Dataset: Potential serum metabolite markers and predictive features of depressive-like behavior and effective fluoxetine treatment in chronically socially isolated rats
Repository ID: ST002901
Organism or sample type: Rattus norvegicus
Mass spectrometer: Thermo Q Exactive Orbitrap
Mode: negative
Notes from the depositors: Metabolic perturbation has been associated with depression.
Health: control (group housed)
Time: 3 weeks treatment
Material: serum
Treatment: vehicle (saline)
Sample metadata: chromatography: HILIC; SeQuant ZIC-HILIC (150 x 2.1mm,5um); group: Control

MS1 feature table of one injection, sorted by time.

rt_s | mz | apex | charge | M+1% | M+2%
410 | 162.042 | 4.0e4 | - | - | -
410 | 784.550 | 3.6e4 | - | - | -
410 | 266.588 | 1.8e4 | - | - | -
410 | 164.048 | 1.3e4 | - | - | -
413 | 748.529 | 5.4e5 | 1 | 47 | -
413 | 140.988 | 5.0e5 | - | - | -
413 | 746.513 | 2.7e5 | - | - | -
413 | 341.120 | 2.4e5 | 1 | 10 | -
413 | 266.070 | 2.3e5 | 1 | 16 | -
413 | 778.576 | 2.1e5 | 1 | 44 | -
413 | 445.078 | 1.8e5 | - | - | -
413 | 776.560 | 1.6e5 | - | - | -
413 | 238.076 | 7.7e4 | - | - | -
413 | 197.067 | 5.0e4 | - | - | -
413 | 314.101 | 3.1e4 | - | - | -
413 | 194.961 | 1.3e4 | - | - | -
416 | 722.514 | 2.6e5 | - | - | -
416 | 179.003 | 2.3e5 | - | - | -
416 | 158.083 | 1.5e5 | 1 | 9 | -
416 | 234.135 | 4.4e4 | - | - | -
416 | 394.154 | 3.6e4 | - | - | -
416 | 369.083 | 2.0e4 | - | - | -
416 | 370.100 | 1.9e4 | - | - | -
416 | 138.094 | 1.7e4 | - | - | -
416 | 229.937 | 9.4e3 | - | - | -
420 | 766.540 | 4.4e5 | 1 | 51 | -
420 | 173.998 | 3.7e5 | - | - | -
420 | 883.535 | 2.4e5 | 1 | 54 | -
420 | 214.974 | 2.4e5 | - | - | -
420 | 428.959 | 1.5e5 | - | - | -
420 | 871.535 | 1.3e5 | 1 | 42 | -
420 | 764.524 | 1.1e5 | 1 | 54 | -
420 | 657.255 | 1.0e5 | 2 | 75 | -
420 | 268.038 | 9.3e4 | - | - | -
420 | 98.398 | 7.7e4 | - | - | -
420 | 194.998 | 7.4e4 | - | - | -
420 | 284.138 | 3.9e4 | - | - | -
420 | 459.094 | 3.5e4 | - | - | -
420 | 98.510 | 3.3e4 | - | - | -
420 | 881.519 | 3.2e4 | - | - | -
420 | 217.977 | 1.8e4 | - | - | -
420 | 332.174 | 1.5e4 | - | - | -
420 | 177.106 | 1.3e4 | - | - | -
423 | 738.509 | 2.4e5 | 1 | 44 | -
423 | 89.047 | 8.6e4 | - | - | -
423 | 752.557 | 8.4e4 | 1 | 45 | -
423 | 311.077 | 7.4e4 | - | - | -
423 | 724.526 | 5.7e4 | 1 | 54 | -
423 | 95.283 | 3.9e4 | - | - | -
423 | 780.589 | 3.9e4 | 1 | 55 | -
423 | 299.077 | 2.9e4 | - | - | -
423 | 165.020 | 2.7e4 | - | - | -
423 | 160.045 | 1.0e4 | - | - | -
426 | 742.540 | 4.8e5 | 1 | 42 | 16
426 | 714.509 | 3.3e5 | 1 | 44 | -
426 | 740.523 | 9.6e4 | - | - | -
426 | 507.272 | 9.2e4 | - | - | -
426 | 246.110 | 9.1e4 | - | - | -
426 | 483.273 | 8.9e4 | - | - | -
426 | 268.997 | 8.8e4 | - | - | -
426 | 276.055 | 5.4e4 | - | - | -
426 | 509.289 | 5.0e4 | - | - | -
426 | 782.534 | 3.6e4 | 1 | 55 | -
426 | 700.529 | 3.3e4 | - | - | -
426 | 392.138 | 2.9e4 | - | - | -
426 | 831.503 | 2.4e4 | - | - | -
426 | 165.057 | 1.3e4 | - | - | -
426 | 519.150 | 1.1e4 | - | - | -
426 | 145.088 | 9.0e3 | - | - | -
430 | 861.551 | 5.2e5 | 1 | 49 | 16
430 | 263.023 | 3.9e5 | - | - | -
430 | 275.023 | 2.9e5 | - | - | -
430 | 873.513 | 1.6e5 | 1 | 59 | 24
430 | 762.509 | 1.0e5 | 1 | 47 | -
430 | 294.065 | 7.2e4 | - | - | -
430 | 373.035 | 4.6e4 | - | - | -
430 | 847.534 | 4.4e4 | 1 | 48 | -
430 | 92.617 | 3.2e4 | - | - | -
430 | 728.559 | 2.9e4 | - | - | -
430 | 754.505 | 2.5e4 | - | - | -
430 | 752.524 | 2.1e4 | - | - | -
430 | 118.052 | 1.3e4 | - | - | -
430 | 821.518 | 1.3e4 | - | - | -
430 | 287.008 | 1.2e4 | - | - | -
433 | 277.156 | 1.9e5 | - | - | -
433 | 293.176 | 8.2e4 | 1 | 22 | -
433 | 807.504 | 7.4e4 | - | - | -
433 | 195.052 | 6.9e4 | - | - | -
433 | 809.517 | 4.3e4 | - | - | -
433 | 171.948 | 2.6e4 | - | - | -
433 | 798.528 | 2.0e4 | - | - | -
433 | 778.504 | 1.9e4 | - | - | -
433 | 781.523 | 1.0e4 | - | - | -
436 | 249.008 | 3.0e5 | - | - | -
436 | 75.009 | 1.8e5 | - | - | -
436 | 169.019 | 6.8e4 | - | - | -
436 | 190.055 | 6.6e4 | - | - | -
436 | 373.092 | 6.5e4 | - | - | -
436 | 255.088 | 6.3e4 | - | - | -
436 | 322.096 | 6.0e4 | - | - | -
436 | 262.094 | 5.6e4 | - | - | -
436 | 849.514 | 5.1e4 | 1 | 49 | -
436 | 877.545 | 3.2e4 | - | - | -
436 | 283.078 | 2.5e4 | - | - | -
436 | 175.073 | 2.4e4 | - | - | -
436 | 222.045 | 1.6e4 | - | - | -
436 | 256.059 | 1.4e4 | - | - | -
436 | 113.037 | 1.4e4 | - | - | -
436 | 153.032 | 1.3e4 | - | - | -
436 | 156.068 | 1.2e4 | - | - | -
440 | 338.088 | 5.4e5 | 1 | 17 | -
440 | 264.055 | 4.1e5 | 1 | 7 | -
440 | 497.167 | 4.0e5 | 1 | 31 | -
440 | 377.070 | 3.8e5 | 1 | 19 | -
440 | 94.982 | 3.1e5 | - | - | -
440 | 243.171 | 2.8e5 | - | - | -
440 | 220.984 | 2.7e5 | - | - | -
440 | 228.010 | 2.6e5 | - | - | -
440 | 768.554 | 1.0e5 | - | - | -
440 | 316.110 | 9.4e4 | - | - | -
440 | 242.052 | 9.1e4 | - | - | -
440 | 249.077 | 6.0e4 | - | - | -
440 | 138.032 | 4.8e4 | - | - | -
440 | 511.182 | 4.0e4 | - | - | -
440 | 324.112 | 4.0e4 | - | - | -
440 | 401.084 | 3.9e4 | - | - | -
440 | 794.571 | 3.3e4 | - | - | -
440 | 162.057 | 2.6e4 | - | - | -
440 | 194.083 | 1.4e4 | - | - | -
440 | 109.042 | 1.3e4 | - | - | -
440 | 139.016 | 9.3e3 | - | - | -
443 | 92.035 | 3.7e5 | - | - | -
443 | 132.869 | 3.2e5 | - | - | -
443 | 134.866 | 2.0e5 | - | - | -
443 | 215.033 | 1.2e5 | - | - | -
443 | 241.073 | 1.0e5 | - | - | -
443 | 483.151 | 8.4e4 | - | - | -
443 | 168.982 | 7.8e4 | - | - | -
443 | 157.873 | 5.2e4 | - | - | -
443 | 217.030 | 4.6e4 | - | - | -
443 | 186.046 | 3.7e4 | - | - | -
443 | 157.026 | 3.4e4 | - | - | -
443 | 248.922 | 2.4e4 | - | - | -
443 | 234.064 | 2.0e4 | - | - | -
443 | 159.870 | 2.0e4 | - | - | -
443 | 364.107 | 2.0e4 | - | - | -
443 | 161.027 | 1.8e4 | - | - | -
443 | 110.062 | 1.5e4 | - | - | -
443 | 191.011 | 1.4e4 | - | - | -
443 | 90.020 | 1.3e4 | - | - | -
443 | 305.081 | 1.2e4 | - | - | -
443 | 138.861 | 1.1e4 | - | - | -
443 | 82.946 | 1.0e4 | - | - | -
443 | 164.048 | 9.8e3 | - | - | -
446 | 197.809 | 2.0e5 | - | - | -
446 | 195.811 | 1.6e5 | - | - | -
446 | 222.081 | 1.3e5 | - | - | -
446 | 155.875 | 1.1e5 | - | - | -
446 | 164.040 | 1.1e5 | - | - | -
446 | 477.121 | 1.0e5 | - | - | -
446 | 199.806 | 8.8e4 | - | - | -
446 | 136.864 | 8.4e4 | - | - | -
446 | 187.862 | 6.1e4 | - | - | -
446 | 164.837 | 5.8e4 | - | - | -
446 | 127.089 | 5.0e4 | - | - | -
446 | 189.859 | 4.5e4 | - | - | -
446 | 763.404 | 3.5e4 | - | - | -
446 | 257.819 | 3.0e4 | - | - | -
446 | 124.009 | 3.0e4 | - | - | -
446 | 232.932 | 1.7e4 | - | - | -
450 | 166.001 | 5.0e5 | 2 | 15 | -
450 | 206.977 | 4.6e5 | 2 | 15 | -
450 | 199.997 | 2.7e5 | 2 | 13 | -
450 | 80.917 | 2.4e5 | - | - | -
450 | 252.043 | 2.2e5 | - | - | -
450 | 178.816 | 1.4e5 | - | - | -
450 | 418.027 | 1.2e5 | - | - | -
450 | 522.320 | 7.3e4 | - | - | -
450 | 431.098 | 7.1e4 | - | - | -
450 | 413.000 | 7.1e4 | - | - | -
450 | 401.000 | 6.2e4 | - | - | -
450 | 321.044 | 5.3e4 | - | - | -
450 | 79.957 | 3.6e4 | - | - | -
450 | 192.930 | 1.5e4 | - | - | -
450 | 115.016 | 1.2e4 | - | - | -
453 | 810.529 | 2.6e5 | 1 | 57 | -
453 | 333.007 | 2.6e5 | - | - | -
453 | 429.083 | 2.5e5 | - | - | -
453 | 419.135 | 7.2e4 | - | - | -
453 | 288.620 | 6.5e4 | - | - | -
453 | 253.051 | 6.4e4 | - | - | -
453 | 347.038 | 6.3e4 | - | - | -
453 | 162.042 | 5.6e4 | - | - | -
453 | 287.612 | 5.3e4 | - | - | -
453 | 193.072 | 3.5e4 | - | - | -
453 | 189.041 | 1.2e4 | - | - | -
456 | 333.653 | 4.0e5 | - | - | -
456 | 252.737 | 3.8e5 | - | - | -
456 | 285.707 | 2.3e5 | - | - | -
456 | 327.659 | 2.1e5 | - | - | -
